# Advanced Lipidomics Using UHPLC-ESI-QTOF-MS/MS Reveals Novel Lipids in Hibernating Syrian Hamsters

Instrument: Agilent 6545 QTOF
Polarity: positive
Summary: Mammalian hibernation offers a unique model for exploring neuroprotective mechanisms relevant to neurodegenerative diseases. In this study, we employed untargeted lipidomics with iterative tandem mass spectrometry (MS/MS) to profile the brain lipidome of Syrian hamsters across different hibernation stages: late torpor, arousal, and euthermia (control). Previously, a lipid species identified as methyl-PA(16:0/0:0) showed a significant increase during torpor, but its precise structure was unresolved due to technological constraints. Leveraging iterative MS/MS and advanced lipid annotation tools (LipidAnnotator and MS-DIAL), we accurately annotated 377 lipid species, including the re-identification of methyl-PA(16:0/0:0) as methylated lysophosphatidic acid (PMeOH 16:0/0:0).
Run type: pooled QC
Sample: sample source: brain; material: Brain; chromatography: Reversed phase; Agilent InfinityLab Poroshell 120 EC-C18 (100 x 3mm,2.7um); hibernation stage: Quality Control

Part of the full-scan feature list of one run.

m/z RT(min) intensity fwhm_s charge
440.337 1.59 9.5e2 5 1
149.023 1.61 2.8e3 7 -
409.307 1.61 2.3e3 14 -
526.431 1.62 1.9e3 80 -
226.134 1.62 1.2e3 148 -
176.139 1.62 1.2e3 165 -
284.888 1.62 7.6e2 52 -
592.264 1.64 5.1e3 5 1
454.347 1.64 2.3e3 112 -
614.246 1.64 2.2e3 5 -
468.309 1.64 1.2e3 3 -
349.236 1.66 9.9e2 5 -
374.325 1.66 9.8e2 7 -
636.228 1.66 8.5e2 5 -
603.292 1.67 2.9e3 5 1
407.290 1.67 1.4e3 5 1
254.138 1.67 1.3e3 113 -
643.284 1.67 1.1e3 4 -
351.253 1.67 7.4e2 12 -
546.282 1.69 1.9e3 5 1
273.185 1.69 1.1e3 7 -
357.299 1.71 3.0e3 9 1
539.276 1.71 1.9e3 5 -
397.293 1.71 1.6e3 9 -
339.289 1.71 9.6e2 10 -
440.358 1.71 8.6e2 8 -
579.269 1.71 7.7e2 4 -
395.276 1.72 3.5e3 8 1
371.327 1.72 3.4e3 5 -
373.295 1.72 3.3e3 6 1
230.248 1.72 1.8e3 9 -
274.274 1.72 1.6e3 5 -
429.380 1.72 1.5e3 5 -
279.093 1.72 1.2e3 131 -
443.306 1.72 1.1e3 23 -
412.252 1.72 9.5e2 4 -
411.251 1.72 8.3e2 13 -
368.327 1.74 2.3e3 7 -
882.568 1.74 2.3e3 7 1
310.273 1.74 1.3e3 6 -
281.247 1.74 1.2e3 7 -
441.788 1.76 8.0e3 6 2
435.319 1.76 9.4e2 7 -
416.337 1.77 1.6e3 6 1
527.434 1.77 8.3e2 80 -
561.364 1.77 7.7e2 5 2
613.405 1.77 7.5e2 4 -
398.315 1.79 6.2e3 36 -
468.308 1.79 3.4e3 5 1
399.325 1.79 2.0e3 9 -
392.279 1.79 1.3e3 5 -
596.355 1.81 1.8e3 4 1
428.382 1.81 8.8e2 21 -
524.278 1.81 8.3e2 7 -
150.113 1.82 2.4e3 160 -
385.303 1.84 1.0e3 6 -
206.917 1.84 8.8e2 43 -
610.371 1.86 2.6e3 5 1
135.044 1.86 1.2e3 8 -
403.233 1.87 2.4e3 7 -
722.507 1.87 1.0e3 9 1
288.290 1.89 7.4e3 7 1
452.277 1.89 1.5e3 4 1
479.258 1.89 7.4e2 7 -
298.274 1.91 3.5e3 5 1
477.354 1.91 1.7e3 5 -
178.123 1.91 1.6e3 96 -
678.478 1.91 1.2e3 6 -
688.346 1.91 7.8e2 4 -
472.343 1.92 3.5e3 5 1
419.301 1.92 2.0e3 5 1
236.128 1.92 1.6e3 154 -
280.263 1.92 1.2e3 6 -
258.279 1.94 1.0e3 7 -
634.453 1.96 2.0e3 5 1
516.306 1.96 1.4e3 9 1
121.051 1.97 7.3e3 385 -
554.309 1.97 1.4e3 5 -
186.912 1.99 2.2e3 79 -
344.280 1.99 1.4e3 6 -
462.345 1.99 7.4e2 7 -
315.264 2.01 4.8e3 5 1
395.277 2.01 3.4e3 5 -
373.294 2.01 3.2e3 5 -
390.321 2.01 3.1e3 6 -
414.336 2.01 1.8e3 6 1
566.322 2.01 1.2e3 5 -
411.322 2.01 1.2e3 6 -
636.386 2.01 7.3e2 6 -
223.116 2.02 5.2e3 161 -
590.426 2.02 2.4e3 7 1
511.397 2.02 1.6e3 303 -
357.299 2.02 1.3e3 6 -
469.380 2.02 8.7e2 5 -
452.277 2.04 7.0e3 5 1
548.274 2.04 6.0e3 5 1
424.345 2.04 2.9e3 4 1
570.256 2.04 2.6e3 5 1
555.293 2.04 2.3e3 4 1
572.298 2.04 1.3e3 6 -
